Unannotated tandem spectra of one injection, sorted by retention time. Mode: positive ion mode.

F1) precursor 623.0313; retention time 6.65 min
SMALL [<10%] at m/z 125.9912 168.0019 217.1332 269.9378 311.9490 360.1935.
LARGE [>10%] at m/z 289.9436 291.9390 331.9535 351.9613 393.9713 413.9764 455.9880 477.9894 540.0066 623.0313.

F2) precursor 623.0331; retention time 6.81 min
SMALL [<10%] at m/z 311.9468 373.9643.
LARGE [>10%] at m/z 70.0650 125.9915 217.1341 245.1299 263.1404 269.9382 289.9433 291.9386 331.9538 351.9596 360.1923 393.9700 413.9778 455.9874 540.0071 623.0312.

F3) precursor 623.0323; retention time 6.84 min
LARGE [>10%] at m/z 70.0644 136.0755 217.1337 245.1291 263.1397 289.9433 331.9535 351.9598 360.1916 393.9714 413.9765 455.9883 540.0065 623.0312.

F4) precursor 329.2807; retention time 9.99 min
SMALL [<10%] at m/z 238.1107.
LARGE [>10%] at m/z 84.0805 129.1023 329.2795.

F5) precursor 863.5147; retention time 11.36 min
SMALL [<10%] at m/z 155.0109 216.0629 408.2510.
LARGE [>10%] at m/z 285.2423 297.2423 426.2606 438.2610 863.5131.

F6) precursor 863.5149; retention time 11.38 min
SMALL [<10%] at m/z 216.0632 408.2514.
LARGE [>10%] at m/z 285.2422 297.2427 426.2612 438.2609 863.5143.

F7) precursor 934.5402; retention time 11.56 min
LARGE [>10%] at m/z 311.2580 312.2614 452.2767.

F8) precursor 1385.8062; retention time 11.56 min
SMALL [<10%] at m/z 1385.8098.
LARGE [>10%] at m/z 311.2580 452.2773 903.5449.

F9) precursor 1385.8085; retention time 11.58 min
SMALL [<10%] at m/z 1385.8087.
LARGE [>10%] at m/z 311.2579 452.2772 903.5448.

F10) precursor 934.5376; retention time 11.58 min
LARGE [>10%] at m/z 311.2579 312.2614 452.2763.

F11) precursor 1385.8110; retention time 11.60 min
SMALL [<10%] at m/z 1385.8071.
LARGE [>10%] at m/z 311.2579 312.2617 452.2770 903.5453.

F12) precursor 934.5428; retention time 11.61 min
LARGE [>10%] at m/z 311.2579 312.2613 452.2768.

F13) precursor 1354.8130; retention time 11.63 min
LARGE [>10%] at m/z 311.2584 452.2774 903.5450 1354.8151.

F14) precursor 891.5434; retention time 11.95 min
SMALL [<10%] at m/z 155.0099 216.0638 434.2679.
LARGE [>10%] at m/z 299.2585 311.2584 440.2772 452.2771 891.5455.

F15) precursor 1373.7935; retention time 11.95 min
SMALL [<10%] at m/z 941.4921.
LARGE [>10%] at m/z 311.2585 434.2670 452.2779 903.5457.

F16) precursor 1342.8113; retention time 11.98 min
SMALL [<10%] at m/z 216.0627.
LARGE [>10%] at m/z 299.2585 311.2581 434.2676 440.2778 452.2773 891.5450 903.5466 1342.8145.

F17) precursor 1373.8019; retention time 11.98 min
SMALL [<10%] at m/z 1373.7948.
LARGE [>10%] at m/z 311.2587 434.2671 452.2774 903.5459.

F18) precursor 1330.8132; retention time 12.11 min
SMALL [<10%] at m/z 299.2579 311.2574 422.2661 434.2670 879.5449.
LARGE [>10%] at m/z 440.2769 452.2769 891.5441 1330.8138.

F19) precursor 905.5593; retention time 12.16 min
SMALL [<10%] at m/z 155.0108 216.0628 280.2630 903.5460.
LARGE [>10%] at m/z 299.2582 311.2579 325.2737 440.2767 452.2768 466.2917 905.5588.

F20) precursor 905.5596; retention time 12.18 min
SMALL [<10%] at m/z 216.0625 280.2639 903.5452.
LARGE [>10%] at m/z 299.2571 311.2576 325.2731 440.2759 452.2763 466.2917 905.5585.

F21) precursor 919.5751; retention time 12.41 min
SMALL [<10%] at m/z 216.0638 294.2788 311.2582 448.2820 452.2770.
LARGE [>10%] at m/z 313.2734 325.2734 454.2921 466.2926 919.5759.

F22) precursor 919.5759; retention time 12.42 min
SMALL [<10%] at m/z 216.0632 294.2791 311.2576 452.2773.
LARGE [>10%] at m/z 313.2735 325.2734 454.2920 466.2921 919.5761.

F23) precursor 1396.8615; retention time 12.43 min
SMALL [<10%] at m/z 313.2740 325.2733 448.2815 454.2934.
LARGE [>10%] at m/z 466.2926 931.5754 1396.8608.

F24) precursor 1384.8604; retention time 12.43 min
SMALL [<10%] at m/z 325.2746 448.2824 452.2779 931.5758.
LARGE [>10%] at m/z 313.2741 454.2924 466.2924 919.5747 1384.8601.

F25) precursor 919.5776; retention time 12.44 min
SMALL [<10%] at m/z 216.0632 294.2790 448.2837 452.2772.
LARGE [>10%] at m/z 313.2736 314.2770 325.2735 454.2922 466.2924 919.5774.

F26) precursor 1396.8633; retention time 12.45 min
SMALL [<10%] at m/z 313.2737 325.2744 448.2825 454.2925.
LARGE [>10%] at m/z 466.2929 931.5765 1396.8635.

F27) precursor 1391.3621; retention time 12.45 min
SMALL [<10%] at m/z 448.2822 907.5771 919.5775 1384.8611.
LARGE [>10%] at m/z 313.2741 325.2740 454.2933 466.2930 931.5771.

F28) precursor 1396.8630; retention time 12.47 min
SMALL [<10%] at m/z 908.5775 919.5753.
LARGE [>10%] at m/z 313.2736 325.2746 448.2827 454.2930 466.2923 931.5736 1396.8606.

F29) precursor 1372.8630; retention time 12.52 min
SMALL [<10%] at m/z 436.2813 907.5757.
LARGE [>10%] at m/z 313.2739 454.2929 466.2929 919.5752 1372.8629.

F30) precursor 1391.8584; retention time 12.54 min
SMALL [<10%] at m/z 466.2932 1391.8535.
LARGE [>10%] at m/z 313.2734 436.2817 454.2922 907.5754.

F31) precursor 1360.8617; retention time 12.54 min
LARGE [>10%] at m/z 313.2734 436.2822 454.2924 907.5762 1360.8594.

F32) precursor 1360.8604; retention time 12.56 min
LARGE [>10%] at m/z 313.2740 436.2820 454.2927 907.5757 1360.8619.

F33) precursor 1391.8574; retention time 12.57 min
SMALL [<10%] at m/z 1391.8556.
LARGE [>10%] at m/z 313.2741 436.2838 454.2930 907.5775.

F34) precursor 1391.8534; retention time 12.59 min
SMALL [<10%] at m/z 1391.8542.
LARGE [>10%] at m/z 313.2735 436.2819 454.2927 907.5760.

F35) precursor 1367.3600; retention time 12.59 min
SMALL [<10%] at m/z 1363.8796.
LARGE [>10%] at m/z 313.2743 436.2817 454.2928 466.2939 907.5750 919.5786.

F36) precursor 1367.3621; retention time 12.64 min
SMALL [<10%] at m/z 436.2811 919.5748 1363.8644.
LARGE [>10%] at m/z 313.2735 454.2920 466.2925 907.5746.

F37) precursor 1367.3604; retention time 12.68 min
SMALL [<10%] at m/z 436.2840 919.5768 1363.8721.
LARGE [>10%] at m/z 313.2735 454.2929 466.2931 907.5777.

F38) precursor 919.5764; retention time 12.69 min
SMALL [<10%] at m/z 155.0104 436.2807.
LARGE [>10%] at m/z 216.0633 313.2742 325.2737 454.2927 466.2929 919.5762.

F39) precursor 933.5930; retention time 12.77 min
SMALL [<10%] at m/z 216.0631.
LARGE [>10%] at m/z 313.2735 339.2889 454.2920 480.3075 933.5894.

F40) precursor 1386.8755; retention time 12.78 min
SMALL [<10%] at m/z 216.0629.
LARGE [>10%] at m/z 313.2740 339.2892 436.2827 454.2924 480.3080 907.5760 933.5909 1386.8733.

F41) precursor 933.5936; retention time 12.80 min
SMALL [<10%] at m/z 216.0633.
LARGE [>10%] at m/z 313.2738 339.2895 340.2931 454.2927 480.3082 933.5923.

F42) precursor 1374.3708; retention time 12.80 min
SMALL [<10%] at m/z 436.2838 933.5911 1360.8643.
LARGE [>10%] at m/z 313.2736 339.2898 454.2934 480.3098 907.5763.

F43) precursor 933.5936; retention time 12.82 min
SMALL [<10%] at m/z 216.0631 282.2796 436.2825.
LARGE [>10%] at m/z 313.2738 339.2893 340.2928 454.2926 480.3082 933.5918.

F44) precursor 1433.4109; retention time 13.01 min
SMALL [<10%] at m/z 327.2882 339.2878 462.2960 468.3068.
LARGE [>10%] at m/z 480.3068 959.6074.

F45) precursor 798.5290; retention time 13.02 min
LARGE [>10%] at m/z 184.0727 339.2883 480.3064.

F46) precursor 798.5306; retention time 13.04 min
SMALL [<10%] at m/z 265.2537.
LARGE [>10%] at m/z 184.0739 339.2900 480.3078.

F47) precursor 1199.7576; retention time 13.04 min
LARGE [>10%] at m/z 339.2894 462.2985 480.3084 959.6071.

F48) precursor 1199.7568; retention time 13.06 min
LARGE [>10%] at m/z 339.2898 462.2986 480.3096 959.6093.

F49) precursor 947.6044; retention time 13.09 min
SMALL [<10%] at m/z 155.0109 216.0637 308.2970 462.3000.
LARGE [>10%] at m/z 327.2903 339.2901 468.3089 480.3092 947.6086.

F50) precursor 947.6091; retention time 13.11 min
SMALL [<10%] at m/z 155.0104 216.0634 296.2942 308.2952 419.2556 450.2984 462.2979.
LARGE [>10%] at m/z 327.2895 339.2896 468.3075 480.3077 947.6061.

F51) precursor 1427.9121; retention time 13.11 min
SMALL [<10%] at m/z 450.2960.
LARGE [>10%] at m/z 327.2893 339.2900 462.2981 468.3075 480.3075 947.6064 959.6078.

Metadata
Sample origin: Vibrio
Instrument: impact II
Preparation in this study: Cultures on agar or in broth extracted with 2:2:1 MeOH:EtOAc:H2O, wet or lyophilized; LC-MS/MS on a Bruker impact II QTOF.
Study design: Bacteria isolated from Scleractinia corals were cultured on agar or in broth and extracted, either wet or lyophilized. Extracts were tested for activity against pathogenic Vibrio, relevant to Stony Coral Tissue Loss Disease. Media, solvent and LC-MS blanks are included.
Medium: agar
Extract: Lyophilized
Strain: Ps1-H3
Title: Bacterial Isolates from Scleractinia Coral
